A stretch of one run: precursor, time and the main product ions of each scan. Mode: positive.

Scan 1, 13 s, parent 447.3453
431.1104 (39)
429.9614 (6)
428.9984 (8)
402.8336 (8)
402.0751 (6)
307.0887 (42)
289.0831 (100)
148.9905 (9)
141.0284 (68)
99.0738 (17)

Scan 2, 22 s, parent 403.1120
386.1042 (19)
385.4011 (21)
384.7744 (22)
366.2569 (4)
358.0101 (100)
342.9019 (4)
340.0604 (5)
319.0074 (4)
304.7503 (4)

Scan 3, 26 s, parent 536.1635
415.0355 (44)
359.0274 (19)
344.9747 (25)
341.0170 (9)
299.0609 (100)
281.0504 (80)
223.0630 (10)
221.0838 (12)
167.0550 (14)
149.0444 (64)

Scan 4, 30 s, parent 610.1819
418.9931 (9)
415.0361 (10)
400.9832 (11)
355.0691 (100)
299.0613 (25)
285.0089 (38)
281.0506 (22)
239.0942 (16)
221.0839 (36)
149.0446 (26)

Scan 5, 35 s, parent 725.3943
708.4243 (73)
707.6318 (40)
707.0228 (42)
699.2802 (22)
681.1860 (30)
680.2708 (23)
639.5632 (32)
351.3397 (100)
339.9501 (22)
333.2928 (40)

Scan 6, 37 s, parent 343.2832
325.9964 (16)
325.0175 (44)
299.8478 (6)
298.9832 (10)
298.2983 (21)
280.1632 (7)
243.0765 (61)
231.1371 (100)
163.0938 (6)
119.0824 (45)

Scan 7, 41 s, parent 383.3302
366.0129 (43)
365.2480 (100)
338.8517 (12)
324.9233 (15)
323.0963 (13)
298.8406 (14)
297.9876 (14)
284.8340 (28)
247.2880 (21)
157.0867 (16)

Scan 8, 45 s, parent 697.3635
680.2543 (100)
679.2183 (34)
652.9810 (21)
634.9663 (13)
614.6951 (20)
612.8952 (21)
610.1630 (14)
599.4514 (18)
512.3838 (14)
339.9141 (20)

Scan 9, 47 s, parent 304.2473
218.8642 (28)
164.9202 (100)
149.8682 (6)
128.9534 (37)
124.9078 (7)
123.0171 (5)
115.1284 (7)
92.8752 (6)
91.0432 (6)

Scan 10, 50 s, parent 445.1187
429.0553 (100)
426.8674 (17)
400.8482 (7)
399.9785 (14)
341.0006 (9)

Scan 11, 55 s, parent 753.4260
736.4974 (58)
735.3633 (79)
721.7864 (51)
709.4021 (41)
692.9481 (33)
690.8334 (57)
689.8662 (33)
667.8472 (62)
379.3356 (100)
361.4002 (46)

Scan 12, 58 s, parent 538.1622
521.1588 (100)
520.1786 (11)
505.0293 (33)
494.0830 (4)
453.8142 (5)
283.0271 (11)
282.0280 (4)
281.0175 (6)

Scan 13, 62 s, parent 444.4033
427.5172 (18)
426.8343 (49)
426.1403 (24)
400.8575 (22)
399.9268 (28)
399.1222 (100)
381.1975 (30)
359.9027 (21)
358.9448 (46)
244.1208 (18)

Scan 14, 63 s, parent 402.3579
394.2274 (47)
384.9902 (100)
384.3338 (57)
384.0059 (91)
190.0620 (44)
172.0225 (36)
144.9099 (38)
104.0761 (39)
93.0798 (34)

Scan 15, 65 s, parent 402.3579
385.1356 (42)
384.2020 (30)
366.3166 (11)
358.8236 (7)
358.0427 (9)
357.1078 (100)
339.1761 (10)
316.8982 (7)

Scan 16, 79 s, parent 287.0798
270.1930 (6)
269.2174 (12)
242.7668 (5)
241.9426 (10)
224.9651 (6)
177.0187 (100)

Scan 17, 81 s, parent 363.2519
345.8985 (4)
345.0080 (16)
265.1398 (18)
247.0815 (100)
148.9621 (16)
99.1048 (31)

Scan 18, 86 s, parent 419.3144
402.1889 (6)
400.9937 (9)
374.1052 (4)
334.8718 (5)
293.1152 (44)
275.0385 (100)
148.9412 (11)
127.1134 (51)

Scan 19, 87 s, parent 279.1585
262.1877 (4)
261.2500 (24)
234.8469 (4)
221.0311 (6)
205.0215 (100)
167.0431 (22)
148.9827 (35)

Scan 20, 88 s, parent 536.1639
415.0354 (46)
359.0268 (14)
344.9761 (25)
341.0158 (10)
299.0611 (100)
281.0506 (75)
223.0624 (11)
221.0840 (11)
167.0551 (14)
149.0446 (63)

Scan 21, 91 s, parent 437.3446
419.1042 (7)
392.3432 (100)
391.4162 (16)
379.1856 (8)
352.9515 (10)
326.8947 (8)
325.8400 (7)
324.9434 (62)
322.9272 (42)
210.9102 (12)

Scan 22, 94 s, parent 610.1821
418.9944 (7)
415.0363 (10)
400.9839 (10)
355.0687 (100)
299.0608 (18)
285.0089 (34)
281.0503 (14)
239.0940 (13)
221.0834 (30)
149.0445 (19)

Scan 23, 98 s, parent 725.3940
716.4404 (16)
708.2568 (100)
706.9844 (49)
695.0378 (16)
681.8307 (17)
680.8179 (40)
639.7178 (29)
351.2894 (82)
339.9741 (35)
333.4115 (40)

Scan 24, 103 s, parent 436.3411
277.9039 (4)
273.8788 (4)
212.9466 (15)
210.9494 (21)
208.9534 (6)
157.8637 (4)
128.9534 (21)
98.9841 (100)

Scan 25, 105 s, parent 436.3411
391.2564 (100)
324.8940 (15)
323.9699 (5)
322.8410 (12)

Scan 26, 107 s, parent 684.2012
429.0887 (24)
359.0269 (100)
355.0683 (58)
341.0162 (66)
299.0611 (16)
285.0094 (24)
239.0945 (20)
225.0424 (34)
221.0833 (36)
149.0444 (29)

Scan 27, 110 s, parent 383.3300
365.8993 (38)
365.1449 (100)
355.2906 (11)
338.8513 (25)
337.7280 (18)
323.1223 (12)
284.8251 (15)
267.0168 (12)
247.2313 (16)
163.0922 (16)

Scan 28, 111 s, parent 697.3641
680.3895 (100)
679.7445 (19)
678.9269 (18)
665.9820 (12)
652.6682 (16)
633.7890 (22)
611.7924 (11)
599.6064 (32)
340.0618 (26)
323.3513 (95)

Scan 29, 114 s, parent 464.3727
447.1880 (100)
446.0363 (22)
427.8961 (6)
419.8977 (12)
419.2233 (79)
404.9219 (7)
404.0388 (4)
400.9393 (10)
378.9213 (6)
171.1243 (8)

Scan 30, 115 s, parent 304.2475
287.1116 (100)
286.0681 (54)
278.0864 (10)
262.9463 (9)
262.2158 (11)
258.9980 (24)
257.9425 (11)
244.7623 (30)
165.0444 (12)
113.1125 (13)

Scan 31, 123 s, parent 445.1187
429.1372 (100)
426.7043 (12)
341.0111 (8)

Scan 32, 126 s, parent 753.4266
736.4937 (33)
735.7413 (56)
734.8254 (45)
730.6724 (62)
708.6184 (72)
692.1188 (42)
690.9072 (48)
667.7384 (39)
379.4611 (100)
361.3848 (49)

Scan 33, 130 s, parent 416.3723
399.2931 (18)
398.4305 (16)
372.9752 (5)
371.9265 (16)
371.2455 (100)
358.8336 (6)
355.8660 (16)
353.2056 (23)
331.9133 (8)
330.9184 (18)

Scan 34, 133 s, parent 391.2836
279.1056 (100)
261.0118 (23)
167.0787 (18)
148.9598 (89)
113.0733 (31)
71.0788 (10)

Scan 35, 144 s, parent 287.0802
269.1332 (10)
242.9108 (5)
176.9940 (100)

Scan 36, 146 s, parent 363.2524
344.9742 (16)
265.0881 (18)
247.0324 (100)
148.9029 (20)
99.1365 (28)

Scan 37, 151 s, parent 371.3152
355.1078 (19)
259.0985 (100)
241.1343 (28)
146.9867 (22)
128.9738 (22)

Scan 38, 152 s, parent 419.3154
402.2974 (7)
401.0458 (11)
374.8588 (9)
321.1314 (8)
293.1001 (43)
275.0584 (100)
265.2112 (5)
149.0412 (12)
127.1013 (50)

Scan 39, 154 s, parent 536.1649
415.0351 (48)
359.0273 (18)
344.9752 (23)
341.0165 (10)
299.0608 (100)
281.0503 (78)
223.0629 (11)
221.0838 (14)
167.0548 (13)
149.0445 (59)

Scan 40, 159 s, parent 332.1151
328.0183 (4)
290.2472 (100)
248.2011 (20)
192.9180 (5)
191.8635 (5)
177.0667 (6)
170.9258 (5)
133.0740 (4)
106.8537 (5)
98.9845 (6)

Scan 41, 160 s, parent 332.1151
314.3829 (4)
290.2119 (13)
287.0284 (17)
189.0180 (100)

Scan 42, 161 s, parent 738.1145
720.4683 (12)
719.5847 (9)
706.4684 (6)
692.5786 (7)
674.2654 (7)
620.5042 (6)
595.0485 (100)
553.4430 (7)
552.6170 (6)
452.1640 (9)

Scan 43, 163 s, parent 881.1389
876.8057 (34)
876.1448 (93)
875.4862 (85)
860.3810 (46)
859.4023 (100)
852.4454 (79)
759.3925 (53)
668.4050 (37)
517.7260 (30)
502.3764 (30)

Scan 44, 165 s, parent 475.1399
458.1579 (31)
457.2414 (97)
430.3544 (64)
429.4316 (40)
412.2109 (28)
402.3695 (35)
332.0247 (75)
261.1669 (28)
260.0999 (100)
216.1863 (23)

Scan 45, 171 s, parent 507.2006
490.3564 (32)
489.3344 (86)
475.3882 (8)
472.3985 (9)
462.2923 (100)
461.3198 (12)
451.1764 (11)
444.3969 (26)
430.2118 (9)
426.3926 (8)

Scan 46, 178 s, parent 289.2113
272.1659 (14)
271.1547 (26)
261.1117 (16)
244.1240 (100)
243.1356 (11)
228.2294 (8)
162.9648 (6)
107.0224 (5)
106.1039 (17)
88.0242 (5)

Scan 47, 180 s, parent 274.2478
211.1310 (93)
203.1076 (48)
201.1591 (81)
196.1099 (52)
193.1204 (58)
184.1323 (100)
178.1401 (40)
142.0690 (75)
139.0570 (78)
97.9623 (46)

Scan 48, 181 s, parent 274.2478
257.1158 (50)
256.1130 (58)
242.0944 (74)
239.2950 (22)
224.9247 (12)
215.1944 (14)
201.1430 (100)
173.1736 (10)
131.0128 (9)
74.0900 (19)

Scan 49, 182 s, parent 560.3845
543.3418 (100)
542.4102 (43)
528.2054 (6)
524.3442 (6)
515.3558 (18)
497.3169 (9)
487.4408 (5)
407.4946 (5)
292.0548 (11)
290.9821 (9)

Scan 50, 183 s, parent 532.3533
487.2960 (18)
431.2336 (62)
375.1710 (100)
319.1086 (6)

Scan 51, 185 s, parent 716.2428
707.6038 (17)
699.4421 (39)
698.3313 (61)
697.5143 (100)
684.3854 (22)
671.4949 (26)
652.4675 (25)
617.5541 (18)
505.4008 (24)
268.0104 (39)

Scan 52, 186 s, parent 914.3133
905.4077 (9)
897.4164 (12)
896.5925 (19)
895.6316 (12)
878.5365 (9)
877.5625 (13)
870.3197 (8)
869.5873 (100)
864.1309 (7)
729.2294 (24)

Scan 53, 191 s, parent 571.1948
554.3460 (16)
553.3916 (72)
552.3760 (15)
536.3928 (5)
535.4437 (4)
526.4009 (5)
525.4478 (7)
449.2328 (6)
310.2595 (4)
122.9905 (100)

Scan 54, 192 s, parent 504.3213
487.3185 (100)
486.3887 (16)
459.3035 (74)

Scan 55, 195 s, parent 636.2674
619.2835 (12)
618.3597 (17)
592.0226 (4)
591.3705 (100)
177.1359 (4)

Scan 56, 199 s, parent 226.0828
209.0594 (100)
208.1860 (18)
194.0532 (95)
166.9552 (5)

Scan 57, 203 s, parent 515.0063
268.9979 (52)
186.9949 (100)
104.9922 (39)

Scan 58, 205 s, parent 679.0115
268.9977 (100)
186.9948 (43)
104.9921 (13)

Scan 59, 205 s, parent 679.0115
635.0126 (13)
621.0671 (4)
597.0212 (17)
515.0024 (100)

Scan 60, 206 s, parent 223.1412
207.1181 (33)
205.0989 (97)
194.9973 (17)
179.1194 (93)
177.0908 (100)
145.0613 (17)
128.9643 (16)
117.0364 (19)
111.0931 (14)
94.9647 (17)

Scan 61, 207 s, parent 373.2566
373.2560 (100)
356.8998 (1)
356.1772 (3)
306.8418 (1)
290.8755 (1)
221.1096 (1)
187.0960 (2)
164.9195 (2)
160.9033 (1)
128.9530 (4)

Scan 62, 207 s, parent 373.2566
356.8690 (93)
355.2863 (82)
341.2672 (41)
337.3368 (20)
329.0788 (60)
328.3874 (100)
327.2965 (20)
290.8980 (32)
263.0962 (17)
187.1183 (31)

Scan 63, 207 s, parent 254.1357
254.1358 (100)
236.1750 (38)
236.1291 (2)
222.1581 (3)
222.1095 (31)
219.1492 (4)
208.0596 (4)
177.8374 (2)
128.9531 (31)
112.9801 (3)

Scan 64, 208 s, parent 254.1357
237.1227 (27)
236.1334 (100)
225.2066 (5)
222.1294 (36)
219.1759 (8)
210.0415 (5)
209.1248 (16)
194.9895 (24)
191.0993 (4)
164.1790 (5)

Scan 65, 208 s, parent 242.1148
224.1637 (43)
218.9762 (49)
166.2087 (13)
128.9531 (100)
120.9761 (18)
102.0917 (23)

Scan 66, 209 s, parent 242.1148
225.1749 (41)
224.1759 (100)
210.0464 (66)
207.0262 (15)
198.1389 (10)
197.0965 (6)
196.1743 (14)
181.0568 (8)
157.8705 (7)
157.0445 (11)

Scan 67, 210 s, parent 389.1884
389.1865 (100)
372.2656 (9)
371.0581 (13)
344.9268 (4)
344.2467 (14)
326.1568 (5)
306.9644 (3)
303.9702 (3)
279.1628 (4)
221.0624 (6)

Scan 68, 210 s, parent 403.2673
403.2637 (58)
382.3577 (28)
306.8485 (59)
221.1128 (45)
164.9204 (100)
144.9275 (59)
128.9533 (90)
90.0471 (35)

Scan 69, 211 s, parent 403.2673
386.1857 (52)
385.1611 (100)
371.1789 (23)
359.1312 (31)
358.2396 (77)
340.2060 (59)
329.3749 (27)
322.2202 (21)
319.0030 (17)
291.1324 (16)

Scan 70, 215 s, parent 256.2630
239.1759 (53)
238.1558 (100)
225.2382 (6)
224.0543 (17)
220.1460 (19)
199.1103 (10)
196.2415 (9)
167.1778 (8)
130.1116 (11)
102.1063 (13)

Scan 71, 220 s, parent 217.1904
199.0976 (56)
173.0707 (33)
172.1133 (100)
155.0542 (28)
147.1673 (11)

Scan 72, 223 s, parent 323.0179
306.3054 (47)
305.1728 (88)
287.0580 (12)
279.0750 (20)
278.1596 (40)
248.9106 (17)
225.0784 (25)
213.0667 (44)
210.8033 (100)
98.9867 (20)

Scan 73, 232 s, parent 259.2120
242.1234 (19)
241.1486 (32)
227.1968 (12)
224.2295 (5)
223.0839 (8)
214.1671 (26)
213.0779 (11)
201.0754 (24)
59.0657 (100)

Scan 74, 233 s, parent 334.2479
317.1303 (100)
316.2655 (43)
302.2508 (21)
298.2734 (12)
292.3190 (14)
291.2397 (15)
289.0995 (23)
198.1887 (28)
136.9872 (17)
95.1335 (13)

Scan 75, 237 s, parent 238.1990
221.1285 (61)
220.0993 (86)
210.1270 (5)
207.1190 (19)
203.0757 (12)
193.9627 (10)
193.0957 (100)
179.8015 (5)
178.0724 (11)
177.1374 (7)

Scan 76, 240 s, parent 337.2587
320.2556 (54)
319.2645 (100)
309.3012 (5)
305.1426 (6)
302.2317 (6)
301.2927 (12)
292.0908 (13)
279.1640 (5)
274.1837 (5)
260.3060 (6)

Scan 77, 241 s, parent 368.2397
368.2372 (100)
351.2003 (15)
350.2232 (53)
349.2268 (9)
336.3163 (13)
324.3456 (3)
323.2541 (6)
310.3096 (3)
305.2736 (3)
210.1231 (2)

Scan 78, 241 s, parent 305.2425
288.1950 (100)
288.0694 (15)
287.2143 (16)
270.1833 (19)
221.1082 (16)
210.1487 (20)
193.1226 (13)
164.9212 (10)

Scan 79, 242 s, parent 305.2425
288.1892 (21)
287.1611 (30)
272.9596 (8)
261.2020 (7)
260.1957 (14)
245.1740 (11)
242.2204 (7)
210.1093 (100)

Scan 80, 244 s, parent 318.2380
300.2044 (22)
300.1613 (16)
300.1174 (8)
299.2128 (20)
264.2064 (56)
223.1693 (14)
221.1101 (100)
187.1490 (8)
164.9217 (18)
94.8917 (9)

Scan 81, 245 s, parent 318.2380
301.2368 (56)
300.1354 (100)
290.1698 (6)
286.1050 (24)
282.9116 (24)
274.2273 (11)
273.0121 (18)
264.2103 (8)
254.9766 (11)
208.9377 (12)

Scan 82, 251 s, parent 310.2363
294.1412 (84)
293.1628 (100)
277.1647 (23)
276.1531 (83)
259.1134 (24)
258.1682 (20)
250.2666 (8)
248.1743 (12)
233.1436 (11)
215.1838 (12)

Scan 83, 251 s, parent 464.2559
464.2617 (100)
446.2127 (3)
445.2144 (3)
428.2398 (1)
375.1732 (1)
263.1208 (3)
222.1136 (4)
221.1103 (19)
137.0455 (1)
130.0320 (1)

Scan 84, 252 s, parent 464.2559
464.2571 (100)
447.2017 (9)
446.2515 (35)
445.4872 (5)
432.2934 (2)
429.4069 (2)
428.2025 (5)
419.3601 (4)
292.1712 (3)
221.0483 (2)

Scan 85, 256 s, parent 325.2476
308.1891 (67)
307.2165 (33)
291.1358 (12)
290.1676 (100)
273.1324 (19)
272.1471 (23)
255.1579 (10)

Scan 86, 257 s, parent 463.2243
463.2286 (100)
446.2270 (7)
445.2762 (30)
431.3544 (2)
352.2256 (1)
221.0993 (5)

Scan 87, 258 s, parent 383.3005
366.3179 (6)
365.2837 (17)
351.3222 (7)
325.2127 (100)

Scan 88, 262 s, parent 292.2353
275.1082 (100)
274.1571 (46)
257.1999 (37)
239.1135 (11)
180.0080 (7)
170.0170 (15)

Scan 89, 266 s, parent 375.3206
357.2578 (26)
339.3015 (10)
312.2431 (74)
305.2129 (11)
294.3107 (66)
257.0980 (21)
217.0781 (18)
216.0674 (17)
212.0881 (17)
172.0834 (100)

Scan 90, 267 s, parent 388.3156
371.2656 (11)
370.1525 (20)
352.2226 (13)
330.2351 (100)
324.9387 (10)
312.2752 (9)

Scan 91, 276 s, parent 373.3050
373.3081 (100)
356.2145 (24)
356.1806 (22)
355.2979 (6)
292.2268 (6)
187.0955 (18)
169.0834 (5)
163.1125 (5)
128.9525 (5)
111.0446 (7)

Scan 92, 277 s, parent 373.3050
356.2501 (100)
355.2615 (86)
337.2710 (27)
328.3069 (64)
310.2777 (37)
308.2779 (32)
233.0205 (39)
221.1838 (16)
187.0204 (67)
147.9856 (15)

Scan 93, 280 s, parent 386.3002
369.2902 (65)
368.1552 (100)
354.3523 (19)
351.0890 (14)
350.1877 (67)
341.3994 (24)
328.2562 (22)
323.1851 (13)
310.2429 (11)
304.3057 (9)

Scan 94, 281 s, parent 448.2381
448.2380 (100)
431.2592 (5)
430.2418 (38)
403.1775 (2)
294.2058 (5)
247.0804 (2)
223.1158 (4)
222.0299 (3)
221.0498 (5)
136.9921 (3)

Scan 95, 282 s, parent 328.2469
311.2431 (15)
310.2361 (43)
293.2102 (51)
292.2267 (65)
275.2001 (100)
274.2163 (18)
270.2247 (13)
257.1892 (28)
239.1793 (16)
184.1324 (18)

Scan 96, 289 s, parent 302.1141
284.1618 (59)
243.1588 (55)
241.1686 (49)
231.0642 (100)
230.2658 (50)
224.0261 (52)
191.8561 (47)
159.0807 (85)
148.9360 (51)
117.0843 (48)

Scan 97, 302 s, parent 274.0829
257.1850 (100)
256.1818 (14)
255.1917 (5)
246.1372 (13)
239.2005 (6)
238.2677 (7)
228.1379 (7)
147.1747 (8)
128.0076 (5)
117.0418 (5)

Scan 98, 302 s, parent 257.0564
240.1191 (27)
239.1779 (8)
238.0194 (6)
226.0879 (6)
225.0272 (8)
159.0265 (100)
131.0572 (6)

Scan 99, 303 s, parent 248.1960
231.1378 (100)
231.0567 (91)
230.1532 (37)
220.1681 (53)
193.0652 (79)
192.1587 (89)
174.1494 (49)
162.9294 (59)
128.9538 (58)
107.9662 (53)

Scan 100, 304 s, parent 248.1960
231.1629 (100)
230.1886 (16)
220.1224 (12)
213.2063 (16)
203.2606 (52)
202.1856 (16)
192.1696 (22)
189.2015 (21)
159.1912 (20)
133.1191 (11)

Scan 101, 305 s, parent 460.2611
444.5111 (6)
443.3903 (19)
442.2378 (31)
428.2593 (15)
415.2620 (12)
402.2609 (8)
397.1690 (9)
334.2818 (20)
289.1742 (100)
221.1409 (24)

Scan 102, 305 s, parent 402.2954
385.1655 (76)
384.3296 (55)
384.1863 (67)
383.3276 (60)
366.2241 (100)
325.2002 (39)
291.8929 (34)
163.1487 (55)
155.1438 (44)
95.0850 (44)

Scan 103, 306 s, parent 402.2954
385.1098 (30)
384.2157 (66)
383.2745 (14)
366.1736 (19)
357.1939 (100)
344.1875 (54)
339.2865 (87)
329.2917 (15)
274.3109 (12)
185.0632 (19)

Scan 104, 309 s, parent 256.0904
239.1141 (23)
238.0506 (100)
237.0879 (22)
224.9669 (95)
224.1667 (10)
207.0094 (13)
178.9908 (15)
110.9938 (19)

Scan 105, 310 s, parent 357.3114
340.2046 (100)
339.1196 (89)
325.1550 (41)
310.1837 (14)
307.2424 (22)
294.2640 (62)
276.2852 (20)
245.1614 (19)
239.1613 (14)
151.9648 (19)

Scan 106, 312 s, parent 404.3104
387.2606 (9)
386.2097 (100)
359.2359 (21)
341.2405 (29)
294.2733 (15)
276.2055 (47)
247.0573 (39)
233.0423 (7)
228.1272 (5)
185.0709 (37)

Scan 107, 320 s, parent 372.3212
355.1572 (100)
354.2004 (37)
338.1316 (22)
267.0201 (18)
206.0730 (33)
144.8516 (17)
138.0367 (16)
130.0567 (15)
129.0538 (28)
111.0434 (28)

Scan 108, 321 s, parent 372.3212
356.1372 (36)
355.1823 (53)
354.1473 (70)
340.2241 (21)
327.1495 (100)
309.2543 (68)
307.2194 (24)
291.1677 (20)
260.1264 (39)
259.2314 (31)

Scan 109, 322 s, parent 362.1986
345.1705 (95)
279.0896 (100)
206.0420 (11)
159.1081 (6)
157.1276 (8)

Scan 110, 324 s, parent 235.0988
218.1763 (12)
217.1647 (43)
207.2047 (6)
205.9676 (100)
204.0518 (16)
199.0576 (11)
170.1160 (14)
151.9708 (32)
140.0183 (25)
96.1262 (20)

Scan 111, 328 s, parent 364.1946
347.1880 (96)
346.2766 (19)
319.2245 (10)
301.2586 (10)
281.0946 (100)
280.1167 (9)
249.1978 (7)
208.1227 (9)
159.1353 (7)
157.0676 (7)

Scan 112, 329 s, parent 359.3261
342.2321 (52)
341.1862 (100)
327.2995 (15)
323.1721 (19)
313.2391 (11)
312.0998 (16)
295.3158 (12)
294.3339 (11)
261.1876 (10)
218.1114 (11)

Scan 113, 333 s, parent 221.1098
203.1771 (100)
193.2197 (29)
185.2173 (27)
179.0761 (16)
175.1033 (27)
144.9107 (11)
123.0073 (10)
107.0741 (11)
105.0275 (10)

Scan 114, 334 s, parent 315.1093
298.2085 (24)
297.2054 (100)
296.3394 (16)
283.2192 (15)
243.1367 (75)
187.1000 (47)
173.1257 (20)
172.1620 (41)
171.1230 (32)
129.1432 (18)

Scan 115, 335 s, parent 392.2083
392.2111 (100)
375.1842 (24)
374.2016 (50)
374.1628 (7)
309.1365 (15)
253.1902 (16)
249.0960 (12)
235.0803 (11)
233.0838 (7)
149.0229 (7)

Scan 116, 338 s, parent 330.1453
313.2295 (13)
312.2325 (48)
294.1869 (100)
285.1268 (38)
277.3138 (11)
270.2150 (9)
202.1693 (19)
201.1782 (9)
198.1593 (11)
172.1506 (9)

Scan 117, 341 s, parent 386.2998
369.1803 (94)
368.2552 (85)
354.2880 (22)
350.3448 (100)
342.0860 (12)
341.1608 (14)
323.2682 (26)
310.1323 (20)
232.1747 (17)
196.1311 (14)

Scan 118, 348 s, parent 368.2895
350.2286 (17)
349.3032 (11)
336.2639 (8)
268.1516 (5)
254.1355 (13)
238.1406 (5)
224.1251 (51)
210.1097 (9)
194.1147 (100)
180.0987 (5)

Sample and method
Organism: Mus musculus
MS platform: LTQ Orbitrap Velos
Treatment: wild-type West Nile virus
Strain: C57BL/6J
Material: brain cortex
Method: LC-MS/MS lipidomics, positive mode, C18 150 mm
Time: 6 days
Extract: MPLEx chloroform/methanol, lipid phase
Study: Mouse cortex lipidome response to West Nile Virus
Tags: omics, lipidomics, WNV
